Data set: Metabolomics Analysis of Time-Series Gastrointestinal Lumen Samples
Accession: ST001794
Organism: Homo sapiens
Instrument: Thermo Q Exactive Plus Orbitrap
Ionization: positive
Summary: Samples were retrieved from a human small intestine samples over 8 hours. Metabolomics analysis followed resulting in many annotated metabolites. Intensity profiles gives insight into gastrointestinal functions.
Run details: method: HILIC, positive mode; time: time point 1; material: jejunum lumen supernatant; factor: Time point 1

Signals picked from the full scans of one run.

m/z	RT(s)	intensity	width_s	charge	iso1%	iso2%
196.181	181	1.5e5	14	-	-	-
74.097	182	1.9e6	10	-	-	-
102.128	182	1.4e6	4	-	-	-
163.133	182	1.1e6	22	-	-	-
60.045	182	9.0e5	8	-	-	-
135.102	182	6.9e5	55	-	-	-
214.145	183	5.0e5	3	-	-	-
333.145	183	4.2e5	4	-	-	-
105.045	183	2.0e5	42	-	-	-
61.040	183	2.0e6	3	-	-	-
214.030	183	4.2e5	2	-	-	-
128.144	184	1.9e5	9	-	-	-
214.149	184	6.2e5	9	-	-	-
198.177	185	2.4e5	8	-	-	-
142.004	185	1.7e5	3	-	-	-
77.039	185	1.7e6	21	-	-	-
207.179	185	2.5e5	4	-	-	-
214.033	185	6.2e5	8	-	-	-
360.147	185	1.6e5	7	-	-	-
61.040	186	1.1e6	2	-	-	-
320.135	186	2.1e5	24	-	-	-
214.113	186	1.8e5	21	-	-	-
102.128	186	1.4e6	7	-	-	-
88.112	187	9.4e5	1	-	-	-
88.112	188	9.2e5	2	-	-	-
124.087	188	4.3e5	34	-	-	-
307.123	188	6.4e5	34	-	-	-
271.082	188	4.8e5	28	-	-	-
215.140	188	1.7e5	7	-	-	-
172.134	188	1.4e5	7	-	-	-
74.097	189	1.9e6	2	-	-	-
280.155	189	1.4e5	2	-	-	-
280.228	189	1.9e5	3	-	-	-
219.175	189	1.6e5	3	-	-	-
164.107	189	3.6e5	8	-	-	-
72.081	189	1.8e5	5	-	-	-
200.074	190	1.3e5	19	-	-	-
74.097	190	1.7e6	2	-	-	-
214.145	190	5.0e5	2	-	-	-
92.037	190	2.5e5	8	-	-	-
214.067	191	1.8e5	4	-	-	-
88.112	191	9.0e5	3	-	-	-
185.093	191	5.0e5	5	-	-	-
214.149	191	5.5e5	2	-	-	-
214.116	191	1.4e5	3	-	-	-
61.040	192	7.4e5	18	-	-	-
196.181	192	1.6e5	13	-	-	-
214.031	192	6.0e5	3	-	-	-
214.146	192	5.3e5	1	-	-	-
125.071	194	1.9e5	13	-	-	-
168.085	195	3.9e5	6	-	-	-
214.034	196	5.5e5	4	-	-	-
152.107	196	5.3e5	4	1	6	-
214.151	196	2.4e5	4	1	20	-
139.087	196	2.1e5	4	-	-	-
77.039	196	1.7e6	6	-	-	-
91.069	196	8.6e5	2	-	-	-
239.140	196	3.4e5	4	1	12	-
144.983	196	1.2e6	8	-	-	-
214.030	196	4.5e5	2	-	-	-
214.149	197	6.0e5	7	-	-	-
102.128	197	1.4e6	8	-	-	-
198.177	197	2.3e5	7	-	-	-
74.097	198	1.9e6	8	-	-	-
214.030	199	5.1e5	6	-	-	-
72.081	199	1.9e5	20	-	-	-
336.156	199	1.5e5	8	-	-	-
125.071	199	2.2e5	8	-	-	-
196.181	199	1.6e5	11	-	-	-
128.144	199	1.4e5	8	-	-	-
91.069	200	2.1e6	2	-	-	-
144.983	200	1.1e6	4	-	-	-
146.118	200	1.0e6	6	1	8	-
88.112	200	9.0e5	5	-	-	-
431.384	200	6.6e5	9	1	27	-
127.039	200	5.0e5	5	-	-	-
209.054	200	4.6e5	5	-	-	-
92.037	200	4.1e5	2	-	-	-
124.087	200	3.9e5	30	-	-	-
149.137	200	3.6e5	6	-	-	-
115.039	200	1.4e5	4	-	-	-
169.061	200	4.5e5	7	-	-	-
170.045	200	1.9e5	5	-	-	-
91.069	201	1.8e6	3	-	-	-
187.072	201	1.2e6	5	1	8	-
232.130	201	6.6e5	5	-	-	-
214.145	201	5.1e5	2	-	-	-
135.102	201	6.9e5	19	-	-	-
79.021	201	2.4e5	23	-	-	-
142.004	201	1.9e5	14	-	-	-
214.149	202	5.3e5	3	-	-	-
301.286	202	2.1e5	4	-	-	-
126.055	202	2.5e5	13	-	-	-
198.177	206	2.2e5	3	-	-	-
404.366	206	7.1e5	6	1	16	-
88.112	206	8.7e5	4	-	-	-
214.148	206	6.0e5	4	-	-	-
77.039	206	1.8e6	13	-	-	-
109.029	206	2.7e5	23	-	-	-
214.067	206	1.6e5	7	-	-	-
74.097	207	1.9e6	5	-	-	-
214.035	207	6.1e5	2	-	-	-
78.042	207	1.7e5	5	-	-	-
273.254	207	1.9e5	95	-	-	-
74.097	208	1.6e6	3	-	-	-
198.177	208	2.0e5	2	-	-	-
150.078	208	1.8e5	9	-	-	-
214.145	208	5.0e5	4	-	-	-
88.112	209	8.5e5	3	-	-	-
125.108	210	1.6e5	5	-	-	-
163.133	211	1.1e6	31	-	-	-
431.392	211	1.2e6	5	1	30	7
282.119	211	1.6e5	5	-	-	-
135.102	212	6.5e5	21	-	-	-
217.068	212	3.5e5	6	-	-	-
214.150	212	4.0e5	5	-	-	-
214.032	212	6.4e5	11	-	-	-
150.143	212	8.4e5	4	-	-	-
151.051	212	1.6e5	8	-	-	-
214.067	213	1.8e5	6	-	-	-
102.128	214	1.4e6	10	-	-	-
198.177	214	2.1e5	6	-	-	-
127.039	214	5.5e5	5	-	-	-
289.093	214	2.9e5	8	-	-	-
214.113	214	1.8e5	14	-	-	-
170.154	214	1.5e5	11	-	-	-
144.983	215	1.2e6	34	-	-	-
88.112	215	9.2e5	6	-	-	-
166.123	215	1.9e5	24	-	-	-
127.039	215	5.6e5	3	-	-	-
142.004	216	1.8e5	1	-	-	-
60.045	216	9.8e5	39	-	-	-
84.045	216	1.4e5	8	-	-	-
142.004	218	1.8e5	8	-	-	-
132.102	219	1.5e5	5	-	-	-
214.150	219	4.3e5	1	-	-	-
198.177	219	2.4e5	7	-	-	-
88.112	219	8.8e5	5	-	-	-
101.079	220	6.9e5	63	-	-	-
92.037	220	2.8e5	7	-	-	-
152.071	220	2.6e5	6	-	-	-
403.362	221	1.6e6	5	1	25	-
214.036	222	4.8e5	2	-	-	-
107.071	222	1.8e5	80	-	-	-
178.134	223	2.5e5	12	-	-	-
61.040	224	6.1e5	18	-	-	-
154.069	224	2.1e5	9	-	-	-
74.097	225	1.9e6	8	-	-	-
77.039	225	1.5e6	8	-	-	-
214.032	225	6.3e5	9	-	-	-
103.131	225	4.4e5	3	-	-	-
200.107	225	1.5e5	14	-	-	-
139.051	225	5.2e5	1	-	-	-
327.083	225	4.3e5	15	-	-	-
390.152	225	3.9e5	14	1	25	-
367.076	225	2.2e5	14	-	-	-
142.004	225	2.0e5	5	-	-	-
214.145	226	5.4e5	3	-	-	-
150.092	227	4.5e5	7	-	-	-
214.035	227	3.9e5	2	-	-	-
198.177	227	2.3e5	4	-	-	-
88.112	227	8.6e5	3	-	-	-
214.113	227	1.5e5	6	-	-	-
80.948	227	1.4e5	25	-	-	-
108.081	228	1.4e5	2	-	-	-
223.108	228	2.9e5	5	-	-	-
196.160	228	1.4e5	6	-	-	-
60.045	228	7.8e5	4	-	-	-
61.040	228	5.5e5	4	-	-	-
124.087	228	4.1e5	28	-	-	-
60.045	229	8.2e5	7	-	-	-
132.102	229	2.3e5	6	-	-	-
178.123	230	2.3e5	9	-	-	-
198.177	231	2.4e5	5	-	-	-
78.042	232	1.5e5	3	-	-	-
214.030	232	4.5e5	5	-	-	-
214.036	233	3.4e5	2	-	-	-
61.040	233	5.8e5	12	-	-	-
188.107	233	3.0e5	6	1	10	-
196.181	234	1.6e5	31	-	-	-
92.037	234	3.0e5	5	-	-	-
88.112	234	9.2e5	2	-	-	-
375.331	235	1.8e6	5	1	24	-
214.113	235	1.6e5	6	-	-	-
135.102	235	7.0e5	11	-	-	-
214.030	235	4.2e5	2	-	-	-
214.148	236	6.5e5	3	1	11	-
77.039	237	1.8e6	17	-	-	-
214.033	237	6.4e5	1	1	12	-
214.151	237	3.4e5	2	-	-	-
88.112	237	9.3e5	2	-	-	-
149.024	237	1.5e5	4	-	-	-
126.055	237	1.4e5	9	-	-	-
156.139	238	3.4e5	9	-	-	-
214.029	238	2.9e5	2	-	-	-
78.042	238	1.5e5	5	-	-	-
198.177	239	2.8e5	4	-	-	-
263.082	239	1.4e5	12	-	-	-
74.097	239	1.8e6	2	-	-	-
214.035	239	5.1e5	3	-	-	-
60.045	240	8.2e5	5	-	-	-
214.032	240	5.9e5	3	-	-	-
88.112	241	8.9e5	2	-	-	-
108.081	242	5.7e5	5	-	-	-
88.112	242	9.5e5	2	-	-	-
101.079	242	6.2e5	36	-	-	-
60.045	244	8.7e5	6	-	-	-
135.102	244	7.3e5	40	1	5	-
214.144	244	3.9e5	6	-	-	-
102.128	244	1.8e6	10	-	-	-
214.148	244	6.2e5	12	-	-	-
114.092	244	4.3e5	7	-	-	-
196.180	244	1.5e5	12	-	-	-
431.385	245	8.0e5	61	1	28	-
109.029	245	6.7e5	2	-	-	-
214.035	245	5.4e5	4	-	-	-
163.133	245	1.2e6	34	-	-	-
127.039	246	8.1e5	3	-	-	-
198.177	246	2.4e5	3	-	-	-
214.064	246	1.4e5	3	-	-	-
88.112	246	9.5e5	3	-	-	-
171.048	246	1.4e5	6	-	-	-
289.093	247	2.0e5	7	-	-	-
327.048	247	1.8e5	7	-	-	-
127.039	247	8.4e5	4	1	9	-
114.092	247	4.5e5	42	-	-	-
214.029	247	2.8e5	5	-	-	-
214.145	247	4.0e5	3	-	-	-
320.135	247	1.7e5	7	-	-	-
271.082	248	2.8e5	17	-	-	-
103.956	248	1.6e5	67	-	-	-
74.097	248	1.7e6	7	-	-	-
88.112	248	9.1e5	1	-	-	-
109.029	248	8.4e5	2	1	8	-
92.037	248	2.4e5	9	-	-	-
170.082	248	2.2e5	7	-	-	-
108.081	249	8.7e5	2	-	-	-
102.092	249	1.7e5	11	-	-	-
214.145	249	4.0e5	2	-	-	-
114.128	249	1.5e5	8	-	-	-
214.032	250	6.3e5	8	-	-	-
196.181	250	1.5e5	17	-	-	-
124.040	250	1.0e6	5	1	7	-
214.068	250	1.6e5	11	-	-	-
214.116	250	1.4e5	5	-	-	-
163.133	251	1.1e6	3	-	-	-
72.081	251	2.0e5	55	-	-	-
88.112	251	1.0e6	5	-	-	-
214.149	251	5.4e5	2	-	-	-
214.035	251	4.6e5	1	-	-	-
128.107	251	1.7e5	8	-	-	-
108.081	252	1.9e6	7	-	-	-
142.004	252	1.9e5	3	-	-	-
60.045	252	8.6e5	2	-	-	-
86.097	252	1.7e5	6	-	-	-
109.084	253	1.6e5	6	-	-	-
214.145	254	4.8e5	3	-	-	-
77.039	254	1.6e6	2	-	-	-
152.107	254	2.6e5	9	-	-	-
170.118	254	1.5e5	36	-	-	-
214.035	255	4.3e5	3	-	-	-
88.112	256	1.2e6	3	-	-	-
123.100	256	8.1e5	11	-	-	-
77.039	256	1.9e6	6	1	7	-
200.193	256	1.4e5	3	-	-	-
163.133	257	1.2e6	23	-	-	-
194.118	257	1.5e5	20	-	-	-
156.139	258	4.6e5	5	1	9	-
102.128	258	1.6e6	7	-	-	-
105.045	259	2.1e5	19	-	-	-
88.112	259	1.3e6	5	-	-	-
214.149	260	6.5e5	6	-	-	-
360.147	260	1.6e5	6	-	-	-
196.155	261	2.3e5	27	-	-	-
369.033	261	1.3e5	8	-	-	-
88.112	262	1.3e6	1	-	-	-
89.060	262	2.1e5	54	-	-	-
327.048	262	1.9e5	9	-	-	-
180.087	262	1.4e5	4	-	-	-
142.004	262	2.3e5	7	-	-	-
213.228	262	1.4e5	5	-	-	-
77.039	263	1.6e6	9	-	-	-
95.049	263	4.8e5	13	-	-	-
214.030	263	4.7e5	2	-	-	-
214.146	264	6.6e5	5	1	10	-
291.108	265	9.3e5	11	-	-	-
214.957	265	1.5e5	5	-	-	-
212.103	265	1.3e5	5	-	-	-
239.149	265	2.0e5	37	-	-	-
336.166	265	1.3e6	11	1	17	-
100.112	265	1.2e6	4	-	-	-
124.087	265	4.0e5	28	-	-	-
273.098	265	3.7e5	9	-	-	-
196.179	265	1.5e5	14	-	-	-
88.112	266	1.9e6	7	-	-	-
313.090	266	1.1e6	11	1	14	-
308.135	266	6.8e5	11	-	-	-
478.193	266	2.0e5	9	-	-	-
60.045	266	8.9e5	7	-	-	-
127.039	267	1.4e6	6	1	8	-
109.029	267	5.6e5	7	-	-	-
289.093	267	4.9e5	6	1	19	-
455.117	267	1.9e5	7	-	-	-
450.162	268	3.0e5	9	-	-	-
89.116	268	1.3e5	8	-	-	-
214.030	268	4.2e5	3	-	-	-
78.042	268	1.5e5	4	-	-	-
80.134	269	6.5e5	3	-	-	-
84.081	269	1.9e5	31	-	-	-
61.040	269	6.2e5	65	-	-	-
88.112	270	1.2e6	2	-	-	-
289.056	271	2.1e5	5	-	-	-
121.966	271	1.7e5	21	-	-	-
214.029	271	4.0e5	3	-	-	-
198.177	271	2.1e5	8	-	-	-
213.228	271	1.4e5	5	-	-	-
77.039	272	1.6e6	13	-	-	-
176.071	272	1.0e6	6	1	15	-
74.097	272	1.6e6	19	-	-	-
81.034	272	1.9e5	10	-	-	-
453.345	273	1.1e6	11	1	27	-
123.100	273	9.2e5	17	-	-	-
214.067	273	1.5e5	7	-	-	-
78.042	273	1.3e5	4	-	-	-
214.033	273	6.3e5	23	1	11	-
105.045	273	2.1e5	32	-	-	-
214.112	274	1.6e5	11	-	-	-
295.068	274	2.3e5	5	-	-	-
169.061	274	1.7e5	5	-	-	-
173.048	274	1.6e5	7	-	-	-
171.050	274	1.4e5	7	-	-	-
147.974	274	1.3e5	3	-	-	-
92.037	275	2.9e5	3	-	-	-
310.891	275	1.4e5	3	-	-	-
163.133	276	1.1e6	2	-	-	-
116.985	276	1.5e5	3	-	-	-
114.987	276	1.5e5	6	-	-	-
214.147	276	6.6e5	9	-	-	-
196.160	276	1.3e5	3	-	-	-
214.145	277	4.4e5	1	-	-	-
124.040	277	8.0e5	4	-	-	-
167.046	277	2.3e5	4	-	-	-
196.180	277	1.5e5	16	-	-	-
272.136	277	3.2e5	4	-	-	-
383.401	277	2.2e5	3	-	-	-
226.119	277	1.5e5	3	-	-	-
227.078	277	1.4e5	3	-	-	-
163.133	278	1.1e6	16	-	-	-
249.060	278	1.9e5	3	-	-	-
184.064	278	1.8e5	5	-	-	-
194.118	278	1.7e5	14	-	-	-
81.034	278	1.3e5	6	-	-	-
126.896	278	1.9e5	10	-	-	-
130.087	279	5.4e5	4	1	6	-
124.898	279	1.5e5	10	-	-	-
214.036	279	4.3e5	3	-	-	-
214.150	279	3.9e5	1	-	-	-
214.116	279	1.5e5	1	-	-	-
136.112	279	1.4e5	14	-	-	-
320.135	280	2.0e5	5	-	-	-
78.042	280	1.4e5	3	-	-	-
123.100	281	1.0e6	3	-	-	-
138.092	281	4.9e5	36	1	8	-
98.097	282	1.1e6	2	-	-	-
253.071	282	6.9e5	10	-	-	-
347.146	282	2.2e5	6	-	-	-
142.123	282	1.6e5	5	-	-	-
70.042	282	1.9e5	4	-	-	-
478.193	282	1.8e5	6	-	-	-
135.102	283	6.8e5	35	1	11	-
101.116	283	2.0e5	5	-	-	-
196.181	283	1.5e5	2	-	-	-
102.128	283	2.1e6	5	-	-	-
98.097	283	1.8e6	4	1	7	-
214.031	284	6.3e5	9	-	-	-
214.150	284	4.9e5	4	-	-	-
290.270	284	1.7e5	17	-	-	-
289.093	284	1.4e5	3	-	-	-
214.035	285	5.3e5	4	-	-	-
198.177	285	2.5e5	14	-	-	-
88.112	285	1.4e6	2	-	-	-
130.159	285	2.8e5	38	-	-	-
290.230	285	1.5e5	5	-	-	-
187.072	285	1.4e5	3	-	-	-
144.983	286	2.0e6	13	-	-	-
101.079	286	6.5e5	93	-	-	-
109.029	286	4.2e5	13	-	-	-
92.037	286	2.8e5	5	-	-	-
271.082	286	2.5e5	10	-	-	-
126.055	286	3.2e5	6	-	-	-
196.134	286	2.8e5	5	-	-	-
136.062	287	1.6e6	1	-	-	-
95.062	287	4.9e5	3	-	-	-
93.058	287	3.0e5	5	-	-	-
212.075	287	2.4e5	279	-	-	-
189.074	287	2.2e5	3	-	-	-
79.042	287	1.8e5	4	-	-	-
142.004	287	2.4e5	49	-	-	-
93.814	287	1.6e5	4	-	-	-
150.092	288	4.6e5	6	-	-	-
